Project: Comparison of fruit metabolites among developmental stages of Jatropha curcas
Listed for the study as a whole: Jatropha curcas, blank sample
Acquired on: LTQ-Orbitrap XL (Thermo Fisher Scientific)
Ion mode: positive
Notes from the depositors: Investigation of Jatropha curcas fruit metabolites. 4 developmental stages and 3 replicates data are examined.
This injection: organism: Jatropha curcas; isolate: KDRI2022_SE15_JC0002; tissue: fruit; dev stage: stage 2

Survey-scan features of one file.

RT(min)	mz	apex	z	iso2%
33.69	437.257	7.6e4	-	-
33.72	244.263	6.0e5	1	-
33.81	1028.038	1.3e5	-	-
33.81	473.206	1.0e5	-	-
33.81	235.176	7.1e4	-	-
33.81	235.186	7.1e4	1	-
33.81	1043.524	6.9e4	-	-
33.84	316.284	2.8e5	1	-
33.84	870.497	1.5e5	1	7
33.84	1119.726	1.2e5	1	-
33.84	237.102	9.0e4	-	-
33.87	337.274	6.4e5	-	-
33.87	457.232	2.5e5	-	-
33.90	1027.537	1.1e5	-	-
33.93	869.494	3.2e5	-	-
33.99	275.200	1.6e5	1	-
33.99	447.214	1.6e5	1	-
33.99	293.211	1.2e5	-	-
34.02	360.274	1.2e5	-	-
34.02	777.491	8.1e4	1	-
34.02	307.227	7.9e4	1	-
34.02	325.237	7.3e4	-	-
34.02	365.230	6.5e4	1	-
34.05	304.284	4.8e5	1	-
34.08	1028.539	8.2e4	-	-
34.11	360.238	6.9e4	-	-
34.15	643.238	7.1e4	1	-
34.18	349.237	2.9e5	1	-
34.18	205.143	2.2e5	1	-
34.18	407.240	2.1e5	1	-
34.18	437.257	9.7e4	-	-
34.18	416.300	7.0e4	1	-
34.18	367.248	6.7e4	1	-
34.18	423.214	6.7e4	1	-
34.18	430.316	6.5e4	1	-
34.33	316.284	4.2e5	1	-
34.39	293.211	1.2e5	1	-
34.42	311.221	5.2e5	1	-
34.42	329.232	2.0e5	1	-
34.42	351.214	8.3e4	1	-
34.45	244.263	1.2e5	1	-
34.48	552.329	9.2e4	1	-
34.57	343.295	3.7e5	1	-
34.60	407.240	1.5e5	1	-
34.66	345.060	1.9e5	1	-
34.66	324.217	1.6e5	1	-
34.66	304.284	1.1e5	1	-
34.78	235.175	6.5e4	-	-
34.81	1139.652	1.4e5	-	-
34.84	464.421	1.3e5	1	-
34.84	459.488	7.2e4	1	-
34.90	439.269	7.3e4	1	-
35.00	235.176	8.1e4	-	-
35.06	199.133	1.4e5	1	-
35.06	643.238	8.5e4	1	-
35.12	228.268	1.8e5	1	-
35.12	309.206	1.5e5	1	-
35.18	509.287	1.8e5	1	-
35.18	407.240	1.2e5	1	-
35.18	223.063	8.6e4	-	-
35.18	402.285	7.0e4	1	-
35.27	167.078	7.0e4	2	-
35.42	431.219	1.6e5	1	66
35.45	227.164	7.8e4	-	-
35.54	235.175	6.6e4	-	-
35.58	291.195	2.7e5	1	-
35.61	541.280	3.2e5	-	-
35.61	250.177	1.0e5	1	-
35.74	318.300	2.3e5	1	-
35.92	295.190	7.0e4	1	-
35.96	1123.677	5.2e5	-	-
35.96	545.943	1.2e5	-	-
35.96	235.185	1.0e5	1	-
35.96	235.175	9.5e4	-	-
35.96	1140.655	9.1e4	-	-
35.96	236.178	6.3e4	-	-
35.99	541.615	1.1e5	-	-
35.99	429.203	7.0e4	1	-
36.02	447.214	1.9e5	1	-
36.05	225.148	6.5e5	1	-
36.18	280.248	6.1e5	1	-
36.18	294.264	6.0e5	1	-
36.18	249.210	7.5e4	1	94
36.18	249.201	7.0e4	-	-
36.18	350.290	6.3e4	1	-
36.22	287.162	4.2e5	1	7
36.22	173.153	2.6e5	1	-
36.25	115.112	7.8e4	-	-
36.28	249.212	7.1e4	-	-
36.28	311.221	6.4e4	1	-
36.31	435.238	7.3e4	-	-
36.34	333.203	5.2e5	1	-
36.34	349.177	3.2e5	1	6
36.34	1125.684	1.3e5	-	-
36.37	342.264	2.3e5	1	-
36.37	356.279	1.2e5	1	-
36.41	699.356	5.0e5	1	7
36.41	515.321	2.9e5	1	-
36.41	715.330	2.0e5	1	6
36.41	358.164	1.8e5	2	-
36.41	335.258	1.3e5	1	-
36.41	366.150	1.1e5	2	-
36.41	423.214	1.0e5	1	-
36.41	350.175	8.7e4	2	-
36.41	1370.768	6.9e4	1	-
36.44	407.240	3.0e5	1	-
36.44	402.285	1.4e5	1	-
36.44	349.237	7.4e4	1	-
36.48	291.195	2.3e5	1	-
36.54	1124.681	3.5e5	-	-
36.54	235.185	8.8e4	1	-
36.58	112.087	6.9e4	-	-
36.64	546.278	1.0e5	-	-
36.67	404.301	7.8e4	1	-
36.70	269.175	8.8e4	1	-
36.75	409.256	1.3e5	1	-
36.81	253.078	2.8e5	1	-
36.81	407.240	1.7e5	1	-
36.81	253.072	1.6e5	1	-
36.81	367.248	1.2e5	1	-
36.81	235.186	7.0e4	-	-
36.83	254.094	1.6e5	-	-
36.83	299.201	9.1e4	-	-
36.86	253.074	2.6e5	1	-
36.86	253.097	2.3e5	-	-
36.86	253.099	2.0e5	-	-
36.86	253.104	1.5e5	-	-
36.86	253.070	1.2e5	1	-
36.86	253.068	1.2e5	-	-
36.86	253.102	9.9e4	-	-
36.88	253.094	4.5e5	1	-
36.88	463.233	2.8e5	1	-
36.88	480.259	6.6e4	1	-
36.91	396.234	8.4e4	-	-
36.93	433.235	3.8e5	1	-
36.93	317.211	9.4e4	-	-
36.96	403.228	6.7e5	2	-
36.96	1193.664	1.8e5	2	-
36.96	1199.731	8.8e4	1	-
36.98	806.462	3.0e5	-	-
36.98	768.527	2.5e5	1	-
36.98	778.487	2.0e5	2	-
36.98	1169.725	1.5e5	2	-
36.98	411.716	1.5e5	2	-
36.98	395.741	1.3e5	-	-
36.98	749.479	7.4e4	-	-
37.01	767.470	5.4e5	1	11
37.01	786.476	5.0e5	2	-
37.01	767.541	4.8e5	1	14
37.01	812.561	2.3e5	1	14
37.01	767.557	1.9e5	1	-
37.01	767.440	1.8e5	1	-
37.01	767.417	1.2e5	1	-
37.01	868.587	9.7e4	1	-
37.01	767.377	9.3e4	1	-
37.01	767.369	6.9e4	1	-
37.03	798.545	3.6e5	1	10
37.03	794.462	2.5e5	2	-
37.03	384.255	1.7e5	2	-
37.03	1177.711	1.2e5	2	-
37.03	1375.777	1.2e5	1	36
37.03	170.445	1.2e5	-	-
37.03	302.269	1.1e5	1	-
37.03	768.434	1.1e5	-	-
37.03	170.557	1.0e5	-	-
37.03	749.492	1.0e5	-	-
37.03	1150.751	9.0e4	2	-
37.03	854.571	8.1e4	1	-
37.03	1161.736	7.2e4	2	-
37.03	768.582	7.0e4	-	-
37.06	767.460	5.0e5	1	-
37.06	767.551	2.8e5	1	24
37.06	787.479	1.9e5	-	-
37.06	767.580	1.6e5	1	-
37.06	750.490	1.0e5	1	-
37.06	404.232	8.0e4	-	-
37.09	767.608	1.1e5	1	-
37.09	767.393	1.0e5	1	-
37.09	767.409	8.6e4	-	-
37.09	1001.677	8.3e4	-	-
37.09	786.537	8.0e4	-	-
37.11	411.214	3.9e5	-	-
37.11	395.240	3.6e5	1	-
37.14	694.401	3.9e5	1	10
37.14	677.374	2.8e5	1	8
37.14	353.269	2.6e5	1	-
37.14	515.321	2.1e5	1	-
37.14	1201.747	1.3e5	1	25
37.14	699.356	8.5e4	1	-
37.14	659.364	7.0e4	1	-
37.27	328.248	1.3e5	-	-
37.27	235.169	1.2e5	1	-
37.27	334.237	9.0e4	1	-
37.30	643.418	3.3e5	1	7
37.30	349.177	2.9e5	1	7
37.30	257.190	1.1e5	1	-
37.30	342.264	1.0e5	-	-
37.30	307.190	8.8e4	1	-
37.30	356.279	6.6e4	1	-
37.33	271.188	2.4e5	1	-
37.36	235.185	7.7e4	1	-
37.36	235.175	7.3e4	-	-
37.36	280.248	6.6e4	-	-
37.39	265.180	3.3e5	1	-
37.45	417.240	6.7e5	-	-
37.45	745.465	2.3e5	1	8
37.45	266.232	1.8e5	-	-
37.45	223.133	8.0e4	-	-
37.45	195.601	7.7e4	2	-
37.45	453.280	6.6e4	-	-
37.48	1118.722	1.4e5	-	-
37.48	171.101	8.8e4	-	-
37.51	812.419	8.4e4	-	-
37.55	433.235	1.9e5	1	7
37.55	418.243	1.3e5	-	-
37.55	1028.038	6.7e4	-	-
37.58	452.277	2.9e5	-	-
37.58	457.232	1.1e5	1	-
37.58	235.176	8.4e4	-	-
37.67	337.273	7.1e4	1	-
37.70	325.201	2.0e5	1	-
37.70	313.237	1.3e5	1	-
37.80	328.248	6.2e5	1	-
37.80	333.203	4.0e5	1	-
37.80	643.417	8.5e4	-	-
37.80	342.264	6.3e4	-	-
37.83	275.200	4.4e5	1	-
37.83	522.355	3.1e5	1	4
37.83	349.177	2.1e5	1	8
37.83	352.248	1.2e5	1	-
37.83	264.217	6.9e4	1	-
37.86	496.339	5.8e5	1	-
37.86	247.190	7.4e4	-	-
37.89	910.520	1.3e5	1	14
37.89	951.547	1.2e5	1	18
37.89	257.615	1.1e5	2	-
37.89	498.259	8.0e4	1	-
37.99	351.193	1.2e5	1	-
37.99	277.216	8.4e4	1	-
38.02	330.264	5.8e5	1	-
38.02	425.230	8.7e4	1	-
38.02	344.279	7.9e4	1	-
38.05	409.256	3.5e5	1	-
38.05	335.219	2.1e5	-	-
38.05	404.300	1.6e5	1	-
38.05	351.253	9.9e4	1	-
38.08	203.101	8.3e4	-	-
38.08	701.460	6.4e4	1	-
38.10	384.274	2.7e5	1	-
38.10	398.290	2.5e5	1	-
38.10	449.230	2.2e5	1	-
38.10	367.248	1.8e5	1	-
38.10	755.470	1.6e5	1	-
38.10	412.305	1.5e5	1	-
38.10	211.087	7.4e4	2	-
38.13	405.203	4.1e5	1	9
38.22	293.211	6.0e5	1	-
38.22	328.248	3.4e5	1	-
38.22	275.200	2.3e5	1	-
38.25	333.203	2.4e5	1	-
38.25	349.177	1.1e5	1	-
38.25	643.418	7.4e4	1	-
38.40	295.227	5.0e5	1	-
38.40	781.518	7.4e4	1	-
38.43	327.008	1.1e5	1	97
38.43	404.300	6.5e4	1	-
38.46	311.221	2.4e5	1	-
38.46	409.256	1.6e5	1	-
38.46	369.263	1.6e5	1	-
38.59	696.416	3.3e5	1	7
38.59	679.390	2.8e5	1	9
38.59	405.203	1.6e5	1	-
38.59	701.372	1.3e5	1	7
38.59	661.379	1.2e5	1	-
38.59	499.326	1.2e5	1	-
38.59	398.290	9.3e4	1	-
38.59	355.284	8.1e4	1	-
38.62	349.237	6.5e5	1	-
38.62	367.248	5.8e5	1	1
38.62	389.230	5.6e5	1	2
38.62	384.274	2.0e5	1	-
38.71	333.203	1.1e5	1	-
38.75	309.206	1.5e5	1	-
38.81	536.334	9.2e4	1	-
38.84	330.264	9.1e4	1	-
38.84	335.219	7.2e4	1	-
38.84	235.175	7.2e4	-	-
38.93	369.263	1.6e5	1	-
38.96	359.076	9.4e4	1	-
39.02	391.245	3.7e5	1	-
39.02	407.219	1.1e5	1	-
39.05	612.314	1.7e5	1	-
39.05	335.258	1.7e5	1	-
39.05	617.269	1.1e5	1	-
39.08	577.277	2.5e5	1	-
39.08	309.206	1.3e5	1	-
39.11	112.087	8.3e4	-	-
39.14	446.253	3.4e5	1	-
39.14	104.107	8.6e4	-	-
39.14	473.264	7.0e4	1	-
39.17	415.211	6.1e5	1	2
39.17	432.238	5.4e5	1	2
39.17	453.167	3.0e5	1	6
39.17	437.193	2.2e5	1	-
39.17	460.269	2.1e5	1	-
39.17	790.242	8.7e4	1	78
39.26	330.264	1.2e5	1	-
39.26	235.175	7.1e4	-	-
39.32	335.219	2.6e5	1	-
39.32	647.449	1.0e5	1	-
39.32	351.193	8.0e4	1	-
39.35	465.248	5.0e5	1	-
39.35	696.416	1.3e5	1	-
39.35	701.372	7.0e4	1	-
39.38	679.390	6.6e4	1	-
39.41	351.253	4.9e5	-	-
39.41	391.245	1.9e5	1	-
39.44	520.267	6.3e4	1	-
39.47	534.936	6.4e4	-	-
39.51	279.195	1.0e5	1	-
39.57	293.218	7.6e4	-	-
39.60	349.177	3.0e5	1	6
39.60	643.418	2.9e5	1	-
39.60	195.601	1.4e5	2	-
39.60	675.355	9.3e4	1	-
39.60	330.195	9.2e4	-	-
39.60	203.587	9.1e4	2	-
39.60	659.383	8.3e4	1	-
39.63	349.237	2.8e5	1	-
39.63	269.175	1.2e5	1	-
39.63	402.285	1.2e5	1	-
39.66	367.248	2.5e5	1	-
39.66	407.240	1.2e5	1	-
39.66	423.214	8.3e4	1	-
39.66	645.433	7.0e4	1	-
39.75	330.264	2.7e5	1	-
39.78	335.219	2.4e5	1	-
39.78	351.193	1.0e5	1	-
39.78	277.216	7.5e4	-	-
39.78	195.138	7.4e4	-	-
39.81	213.148	1.3e5	1	-
39.84	551.351	1.4e5	2	-
39.84	595.287	1.4e5	1	-
39.87	546.278	1.1e5	-	-
39.87	235.185	1.1e5	-	-
39.97	235.186	7.9e4	-	-
40.00	235.175	8.6e4	-	-
40.03	407.240	8.0e4	-	-
40.03	402.285	6.9e4	1	-
40.09	307.190	9.3e4	1	-
40.12	311.221	6.9e5	1	2
40.12	293.211	6.6e5	1	-
40.12	275.200	5.2e5	1	-
40.12	259.169	1.5e5	1	-
40.12	328.248	1.0e5	1	-
40.18	343.266	1.5e5	1	-
40.18	432.781	8.6e4	2	-
40.20	902.511	3.1e5	1	8
40.20	451.755	2.2e5	2	-
40.20	459.741	1.2e5	2	-
40.20	443.766	1.2e5	2	-
40.20	895.598	8.5e4	1	-
40.20	1242.190	6.5e4	2	-
40.23	376.306	8.1e4	1	-
40.23	464.277	7.9e4	-	-
40.26	349.237	4.1e5	1	-
40.29	297.242	2.9e5	1	-
40.29	447.250	2.4e5	1	-
40.29	672.416	1.5e5	1	6
40.29	389.230	1.1e5	1	-
40.32	655.390	1.6e5	1	-
40.32	295.227	1.2e5	-	-
40.32	330.336	7.7e4	1	-
40.32	213.148	7.7e4	1	-
40.32	677.372	6.4e4	1	-
40.35	288.253	1.8e5	1	-
40.35	330.264	1.1e5	-	-
40.35	335.219	1.0e5	1	-
40.35	351.253	7.6e4	1	-
40.38	504.308	2.8e5	1	-
40.44	522.355	1.1e5	1	-
40.47	1119.726	1.0e5	-	-
40.50	421.256	8.7e4	1	-
40.52	955.578	2.0e5	1	13
40.52	500.274	1.1e5	1	-
40.52	258.623	7.9e4	-	-
40.61	995.609	8.5e4	1	14
40.64	511.290	4.9e5	1	5
40.64	546.327	3.4e5	1	4
40.64	529.300	1.9e5	1	-
40.64	315.195	9.2e4	1	-
40.64	551.282	9.0e4	1	-
40.67	540.306	1.1e5	1	-
40.67	389.229	6.3e4	-	-
40.76	309.206	8.4e4	1	-
40.82	537.303	2.9e5	1	4
40.82	335.258	1.6e5	1	-
40.82	553.277	1.3e5	1	-
40.82	515.321	1.2e5	1	-
40.85	393.261	2.8e5	1	-
